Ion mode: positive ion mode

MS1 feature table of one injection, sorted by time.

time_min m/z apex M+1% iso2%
13.70 143.969 6.8e1 - -
13.70 110.019 3.5e1 - -
13.70 564.578 1.4e1 - -
13.71 633.461 1.1e1 - -
13.72 142.999 3.1e1 - -
13.72 153.984 9.8e0 - -
13.72 628.519 6.1e0 - -
13.73 100.961 1.0e1 - -
13.74 607.267 3.8e1 - -
13.75 336.328 1.2e2 - -
13.75 143.964 7.0e1 - -
13.75 101.071 2.4e1 - -
13.75 781.439 1.0e1 - -
13.76 184.991 8.3e1 - -
13.76 113.016 4.3e1 - -
13.76 112.520 4.0e1 - -
13.77 137.963 1.7e1 - -
13.77 417.251 5.7e1 - -
13.77 747.445 5.7e1 - -
13.77 781.332 1.3e1 - -
13.77 125.967 1.1e1 - -
13.78 111.523 6.3e1 - -
13.78 457.235 4.9e1 - -
13.78 186.983 4.6e1 - -
13.79 634.624 1.3e1 - -
13.79 166.985 9.1e0 - -
13.79 561.380 8.1e0 - -
13.79 497.379 6.1e0 - -
13.80 113.965 2.8e1 - -
13.80 142.994 2.4e1 - -
13.80 100.012 2.0e1 - -
13.80 725.434 1.6e1 - -
13.80 138.969 1.2e1 - -
13.81 115.969 3.1e1 - -
13.82 141.992 3.5e1 - -
13.82 137.966 1.8e1 - -
13.82 114.086 8.1e0 - -
13.83 140.999 5.2e1 - -
13.83 576.568 1.4e1 - -
13.83 523.485 9.0e0 - -
13.83 114.015 8.6e0 - -
13.83 108.020 7.1e0 - -
13.84 429.327 8.8e1 - -
13.84 538.527 1.7e1 - -
13.84 128.960 1.2e1 - -
13.85 491.167 2.9e1 - -
13.85 178.995 1.4e1 - -
13.85 108.026 1.0e1 - -
13.86 139.992 1.1e2 - -
13.86 126.967 7.1e0 - -
13.87 385.301 9.1e1 - -
13.87 184.994 6.9e1 - -
13.88 143.967 6.5e1 - -
13.88 145.963 3.0e1 - -
13.88 241.889 2.3e1 - -
13.88 101.071 2.1e1 - -
13.88 663.456 2.0e1 - -
13.88 101.008 1.1e1 - -
13.89 337.278 1.1e2 - -
13.89 101.511 1.5e1 - -
13.90 100.509 7.7e1 - -
13.90 112.962 7.1e0 - -
13.91 224.995 1.8e1 - -
13.91 552.550 1.7e1 - -
13.91 117.966 1.5e1 - -
13.91 335.263 1.2e1 - -
13.92 184.990 7.8e1 - -
13.92 418.265 1.4e1 - -
13.94 552.581 1.7e1 - -
13.94 182.970 8.5e1 - -
13.94 165.996 2.5e1 - -
13.94 490.455 1.7e1 - -
13.94 480.450 1.5e1 - -
13.94 108.965 7.5e0 - -
13.95 112.517 3.6e1 - -
13.95 137.967 2.0e1 - -
13.95 313.909 1.7e1 - -
13.95 594.586 1.4e1 - -
13.96 156.983 1.6e1 - -
13.97 113.017 3.4e1 - -
13.97 621.604 1.1e1 - -
13.99 537.189 5.6e1 - -
13.99 417.244 5.4e1 - -
13.99 110.021 2.3e1 - -
13.99 973.440 1.9e1 - -
13.99 548.528 1.1e1 - -
13.99 112.522 3.7e1 - -
13.99 625.233 7.1e0 - -
14.00 115.961 2.4e1 - -
14.00 553.548 1.5e1 - -
14.02 578.208 1.0e2 - -
14.02 491.275 3.7e1 - -
14.02 140.956 1.6e1 - -
14.02 144.987 1.5e1 - -
14.02 644.617 1.1e1 - -
14.04 304.982 5.6e1 - -
14.04 507.261 5.1e1 - -
14.04 1024.480 2.0e1 - -
14.04 101.084 1.6e1 - -
14.05 709.161 2.3e1 - -
14.05 435.271 2.1e1 - -
14.05 581.209 1.5e1 - -
14.05 140.994 4.2e1 - -
14.05 538.541 2.4e1 - -
14.05 247.065 1.8e1 - -
14.05 518.482 1.2e1 - -
14.06 537.194 8.2e1 - -
14.06 513.226 1.8e1 - -
14.07 487.350 2.8e1 - -
14.07 473.249 2.5e1 - -
14.08 145.956 2.2e1 - -
14.09 113.016 3.0e1 - -
14.09 893.462 2.7e1 - -
14.09 1010.534 2.0e1 - -
14.09 548.538 1.9e1 - -
14.09 1123.362 1.7e1 - -
14.10 711.206 5.6e1 - -
14.10 223.996 5.5e1 - -
14.10 1043.440 2.7e1 - -
14.10 115.968 2.6e1 - -
14.10 624.200 2.2e1 - -
14.10 490.462 1.4e1 - -
14.10 443.333 3.8e1 - -
14.10 449.252 3.2e1 - -
14.11 537.204 8.6e1 - -
14.11 1023.454 5.9e1 - -
14.11 144.981 1.5e1 - -
14.12 448.260 1.2e2 - -
14.12 725.601 2.7e1 - -
14.12 1503.682 2.5e1 - -
14.12 622.629 2.1e1 - -
14.13 527.241 7.1e1 - -
14.13 542.188 4.4e1 - -
14.13 291.615 4.0e1 - -
14.13 596.577 1.8e1 - -
14.14 512.230 4.2e1 - -
14.14 781.842 2.0e1 - -
14.14 601.521 8.1e0 - -
14.15 417.249 5.2e1 - -
14.16 537.193 8.3e1 - -
14.16 815.419 2.5e1 - -
14.16 100.013 2.0e1 - -
14.16 504.470 2.0e1 - -
14.16 270.102 1.3e2 - -
14.16 280.244 1.1e2 - -
14.16 261.228 4.3e1 - -
14.17 141.982 5.7e1 - -
14.17 333.157 3.5e1 - -
14.17 939.511 2.1e1 - -
14.17 100.958 7.3e0 - -
14.18 223.993 6.5e1 - -
14.18 100.510 5.6e1 - -
14.18 511.701 1.7e1 - -
14.19 579.215 4.5e1 - -
14.19 457.227 3.7e1 - -
14.19 590.575 2.9e1 - -
14.19 543.198 2.5e1 - -
14.19 522.531 1.9e1 - -
14.20 337.279 7.3e1 - -
14.20 620.606 2.5e1 - -
14.20 313.907 1.8e1 - -
14.21 578.572 2.8e1 - -
14.21 713.208 1.5e1 - -
14.21 184.994 6.4e1 - -
14.21 554.566 1.9e1 - -
14.21 165.986 1.9e1 - -
14.21 632.580 1.6e1 - -
14.22 271.092 8.6e1 - -
14.22 756.538 3.3e1 - -
14.22 807.385 2.4e1 - -
14.22 725.422 1.8e1 - -
14.23 497.318 1.3e2 - -
14.23 271.098 9.2e1 - -
14.23 580.586 2.3e1 - -
14.25 115.967 2.4e1 - -
14.25 737.072 1.2e1 - -
14.26 725.398 2.1e1 - -
14.26 504.458 2.0e1 - -
14.26 648.683 1.5e1 - -
14.27 384.200 1.1e2 - -
14.27 385.196 6.6e1 - -
14.27 739.955 4.9e1 - -
14.27 178.998 2.0e1 - -
14.27 271.194 5.6e1 - -
14.27 352.323 4.5e1 - -
14.27 140.996 4.2e1 - -
14.27 564.554 2.1e1 - -
14.28 607.196 2.3e1 - -
14.29 337.280 7.5e1 - -
14.29 101.510 1.4e1 - -
14.30 633.422 1.3e2 59 -
14.30 616.422 9.6e1 - -
14.30 182.971 8.1e1 - -
14.30 520.482 2.6e1 - -
14.30 570.477 2.6e1 - -
14.31 617.430 1.2e2 33 -
14.31 494.471 2.4e1 - -
14.31 598.421 1.6e1 - -
14.32 601.424 4.4e1 - -
14.32 466.439 3.8e1 - -
14.32 582.423 1.6e1 - -
14.33 540.533 2.3e1 - -
14.33 156.985 1.4e1 - -
14.34 552.545 2.8e1 - -
14.34 566.573 2.6e1 - -
14.34 270.107 2.6e1 - -
14.34 113.971 1.6e1 - -
14.34 442.440 1.3e1 - -
14.35 112.519 3.6e1 - -
14.35 588.579 2.0e1 - -
14.35 138.975 1.7e1 - -
14.36 576.551 2.8e1 - -
14.36 114.075 7.1e0 - -
14.37 648.631 2.3e1 - -
14.38 399.318 5.8e1 - -
14.38 468.461 2.5e1 - -
14.38 642.615 1.3e1 - -
14.40 399.311 6.2e1 - -
14.40 452.422 3.5e1 - -
14.40 550.547 3.3e1 - -
14.40 154.967 2.8e1 - -
14.40 113.971 1.1e1 - -
14.41 112.518 4.1e1 - -
14.41 564.550 3.1e1 - -
14.42 139.992 1.0e2 - -
14.42 284.919 2.4e1 - -
14.42 628.592 1.1e1 - -
14.43 620.654 1.8e1 - -
14.43 660.625 1.8e1 - -
14.43 355.285 5.3e1 - -
14.43 158.967 1.3e1 - -
14.44 223.996 6.9e1 - -
14.45 536.517 3.7e1 - -
14.45 552.545 3.6e1 - -
14.45 646.636 1.9e1 - -
14.46 453.430 1.4e1 - -
14.47 100.509 7.7e1 - -
14.47 243.891 4.3e1 - -
14.47 633.611 1.6e1 - -
14.47 635.633 1.5e1 - -
14.47 555.587 1.1e1 - -
14.48 125.970 1.7e1 - -
14.49 576.562 2.7e1 - -
14.49 502.419 1.5e1 - -
14.50 100.011 2.1e1 - -
14.50 621.625 1.7e1 - -
14.50 114.016 1.4e1 - -
14.50 368.201 1.1e1 - -
14.51 620.612 3.1e1 - -
14.51 115.969 3.0e1 - -
14.51 658.645 1.5e1 - -
14.52 101.511 1.5e1 - -
14.52 521.493 1.3e1 - -
14.52 597.597 1.0e1 - -
14.53 483.470 1.8e1 - -
14.54 618.602 3.0e1 - -
14.54 606.598 3.4e1 - -
14.54 137.968 2.4e1 - -
14.55 492.496 2.1e1 - -
14.55 145.003 9.1e0 - -
14.56 143.964 7.5e1 - -
14.56 141.000 4.5e1 - -
14.56 580.580 3.5e1 - -
14.56 144.978 2.2e1 - -
14.57 111.521 6.6e1 - -
14.57 142.993 2.4e1 - -
14.57 117.963 1.5e1 - -
14.57 156.988 1.1e1 - -
14.58 520.487 4.9e1 - -
14.58 598.651 9.1e0 - -
14.59 468.454 4.1e1 - -
14.59 578.576 3.8e1 - -
14.60 575.537 1.8e1 - -
14.60 313.911 1.4e1 - -
14.60 616.582 2.8e1 - -
14.60 509.500 2.6e1 - -
14.61 524.526 4.9e1 - -
14.61 452.401 2.3e1 - -
14.61 651.679 1.1e1 - -
14.61 258.267 9.1e0 - -
14.62 562.543 3.2e1 - -
14.62 153.968 7.1e0 - -
14.63 584.494 5.1e1 - -
14.63 550.547 4.5e1 - -
14.64 480.469 4.5e1 - -
14.64 558.484 2.5e1 - -
14.64 593.529 1.5e1 - -
14.64 491.180 1.4e1 - -
14.64 479.446 1.0e1 - -
14.65 482.461 5.8e1 - -
14.65 524.512 4.8e1 - -
14.65 532.488 3.9e1 - -
14.65 604.583 3.2e1 - -
14.65 490.450 2.5e1 - -
14.65 600.525 2.1e1 - -
14.65 533.509 1.4e1 - -
14.65 663.667 1.2e1 - -
14.65 117.962 9.1e0 - -
14.66 184.990 9.3e1 - -
14.66 564.563 4.1e1 - -
14.66 224.990 2.0e1 - -
14.67 578.558 3.9e1 - -
14.67 647.655 1.7e1 - -
14.67 665.692 1.7e1 - -
14.67 528.460 1.4e1 - -
14.68 496.488 5.1e1 - -
14.68 376.339 2.1e1 - -
14.69 143.967 7.3e1 - -
14.69 512.513 3.5e1 - -
14.70 184.995 9.0e1 - -
14.70 731.444 9.0e1 - -
14.70 529.399 6.5e1 - -
14.70 636.649 4.0e1 - -
14.70 526.536 3.6e1 - -
14.70 670.634 1.5e1 - -
14.71 139.992 1.2e2 - -
14.71 182.970 9.4e1 - -
14.71 112.519 3.8e1 - -
14.71 590.573 3.6e1 - -
14.71 113.015 3.5e1 - -
14.71 337.271 2.4e1 - -
14.71 101.018 1.0e1 - -
14.71 650.654 2.8e1 - -
14.71 610.616 2.6e1 - -
14.71 652.680 2.1e1 - -
14.71 110.016 2.0e1 - -
14.72 620.621 4.4e1 - -
14.73 580.581 4.7e1 - -
14.73 101.072 3.8e1 - -
14.74 505.262 2.6e1 - -
14.74 728.681 1.7e1 - -
14.75 100.961 1.4e1 - -
14.76 138.974 1.7e1 - -
14.76 548.521 5.6e1 - -
14.76 645.623 1.7e1 - -
14.77 492.457 4.5e1 - -
14.77 595.589 2.8e1 - -
14.77 666.663 2.6e1 - -
14.77 643.629 1.3e1 - -
14.78 506.480 4.8e1 - -
14.78 576.542 4.2e1 - -
14.78 587.531 1.9e1 - -
14.79 558.502 2.6e1 - -
14.80 522.502 6.0e1 - -
14.80 566.570 5.7e1 - -
14.80 483.472 2.0e1 - -
14.80 479.438 2.0e1 - -
14.80 671.620 1.2e1 - -
14.81 546.503 4.9e1 - -
14.81 142.998 2.0e1 - -
14.81 631.597 1.8e1 - -
14.81 101.010 1.1e1 - -
14.82 510.494 7.9e1 - -
14.82 594.595 5.9e1 - -
14.82 648.650 4.2e1 - -
14.82 634.638 4.1e1 - -
14.82 618.602 3.8e1 - -
14.82 112.516 3.7e1 - -
14.82 399.307 1.3e1 - -
14.82 604.574 4.8e1 - -
14.82 664.669 3.4e1 - -
14.82 101.505 1.6e1 - -
14.82 178.989 1.5e1 - -
14.83 243.892 6.1e1 - -
14.83 501.389 5.4e1 - -
14.83 622.628 4.4e1 - -
14.83 590.579 4.1e1 - -
14.83 630.598 3.2e1 - -
14.83 569.568 2.0e1 - -
14.83 527.417 1.8e1 - -
14.83 643.575 1.2e1 - -
14.84 602.574 3.5e1 - -
14.84 665.685 1.8e1 - -
14.86 141.983 6.1e1 - -
14.86 468.462 4.8e1 - -
14.86 530.462 2.4e1 - -
14.86 417.244 1.2e1 - -
14.87 283.284 4.8e1 - -
14.87 507.470 3.0e1 - -
14.87 241.895 2.5e1 - -
14.87 714.699 1.7e1 - -
14.87 578.571 5.8e1 - -
14.87 706.759 1.3e1 - -
14.87 117.961 1.0e1 - -
14.88 496.477 6.5e1 - -
14.88 638.653 3.2e1 - -
14.88 551.542 3.0e1 - -
14.88 726.669 8.8e0 - -
14.89 606.606 6.4e1 - -
14.89 566.560 4.6e1 - -
14.90 484.491 3.6e1 - -
14.90 563.549 3.1e1 - -
14.90 663.660 2.1e1 - -
14.91 537.516 3.2e1 - -
14.91 180.976 1.1e1 - -
14.92 184.991 1.2e2 - -
14.92 606.587 6.1e1 - -
14.92 578.562 5.9e1 - -
14.92 558.509 3.9e1 - -
14.92 630.603 3.6e1 - -
